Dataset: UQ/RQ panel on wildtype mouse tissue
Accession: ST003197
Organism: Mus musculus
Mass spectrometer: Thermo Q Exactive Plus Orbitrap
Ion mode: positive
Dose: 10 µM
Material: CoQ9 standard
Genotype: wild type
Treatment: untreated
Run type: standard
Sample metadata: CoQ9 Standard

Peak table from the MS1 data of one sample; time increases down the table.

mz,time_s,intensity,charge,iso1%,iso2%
771.6,348,1.0e4,-,-,-
613.6,349,1.7e4,-,-,-
700.5,349,9.7e3,-,-,-
611.4,349,1.1e4,-,-,-
646.8,349,1.0e4,-,-,-
834.7,349,9.2e3,-,-,-
962.7,349,7.2e3,-,-,-
682.8,350,1.4e4,-,-,-
787.6,350,1.3e4,-,-,-
877.7,350,1.1e4,-,-,-
759.6,350,1.0e4,-,-,-
900.7,350,8.4e3,-,-,-
782.7,351,1.1e4,-,-,-
637.4,351,7.8e3,-,-,-
688.5,351,1.4e4,-,-,-
791.6,351,9.9e3,-,-,-
646.8,352,1.3e4,-,-,-
714.6,352,1.3e4,-,-,-
774.6,352,1.2e4,-,-,-
965.7,352,7.5e3,-,-,-
610.6,352,1.8e4,-,-,-
955.7,352,7.7e3,-,-,-
744.6,353,1.2e4,-,-,-
656.5,353,9.2e3,-,-,-
853.7,353,7.7e3,-,-,-
649.5,354,2.0e4,-,-,-
688.5,354,1.7e4,-,-,-
646.8,354,1.4e4,-,-,-
857.7,354,1.3e4,-,-,-
698.8,354,1.2e4,-,-,-
770.6,354,9.8e3,-,-,-
696.6,354,8.9e3,-,-,-
838.6,354,8.7e3,-,-,-
834.7,354,8.0e3,-,-,-
717.5,354,7.2e3,-,-,-
798.7,355,7.9e3,-,-,-
969.7,355,7.8e3,-,-,-
653.5,355,7.4e3,-,-,-
771.6,356,2.1e4,-,-,-
610.6,356,1.5e4,-,-,-
815.6,356,7.0e3,-,-,-
772.6,356,1.8e4,-,-,-
743.6,356,1.5e4,-,-,-
774.6,356,1.0e4,-,-,-
705.5,356,9.1e3,-,-,-
684.4,356,8.3e3,-,-,-
621.6,356,7.6e3,-,-,-
830.6,357,7.7e3,-,-,-
688.5,357,1.4e4,-,-,-
755.6,357,8.4e3,-,-,-
964.7,357,7.1e3,-,-,-
760.6,358,1.1e4,-,-,-
641.6,358,9.6e3,-,-,-
612.6,359,2.8e4,1,54,-
857.7,359,1.3e4,-,-,-
659.5,359,1.1e4,-,-,-
714.7,359,9.8e3,-,-,-
608.6,359,7.2e3,-,-,-
600.5,359,2.0e4,-,-,-
629.5,359,1.4e4,-,-,-
774.6,359,1.2e4,-,-,-
656.5,359,9.4e3,-,-,-
715.6,359,8.9e3,-,-,-
626.5,359,8.2e3,-,-,-
643.6,359,7.1e3,-,-,-
628.5,360,2.5e4,1,60,-
743.6,360,1.1e4,-,-,-
651.6,360,7.8e3,-,-,-
605.4,360,1.9e4,-,-,-
616.7,360,1.8e4,-,-,-
673.5,360,1.2e4,-,-,-
821.6,360,7.9e3,-,-,-
657.5,361,1.3e4,-,-,-
601.5,361,1.2e4,-,-,-
753.5,361,1.2e4,-,-,-
716.7,361,1.1e4,-,-,-
853.7,361,8.0e3,-,-,-
834.7,361,7.2e3,-,-,-
783.2,362,2.2e4,1,34,-
668.6,362,2.1e4,-,-,-
613.6,362,1.5e4,-,-,-
744.6,362,1.3e4,-,-,-
856.7,362,1.0e4,-,-,-
971.7,362,8.6e3,-,-,-
852.7,362,7.6e3,1,69,-
974.7,363,8.4e3,-,-,-
667.5,363,7.0e3,-,-,-
614.8,364,1.9e4,-,-,-
698.8,364,1.7e4,-,-,-
646.8,364,1.5e4,-,-,-
787.6,364,1.4e4,-,-,-
782.7,364,1.2e4,-,-,-
944.7,364,1.2e4,-,-,-
969.7,364,8.4e3,-,-,-
818.7,364,8.4e3,-,-,-
798.7,364,8.2e3,-,-,-
959.7,364,8.1e3,-,-,-
814.6,364,1.4e4,-,-,-
666.8,364,9.8e3,-,-,-
846.6,364,9.3e3,-,-,-
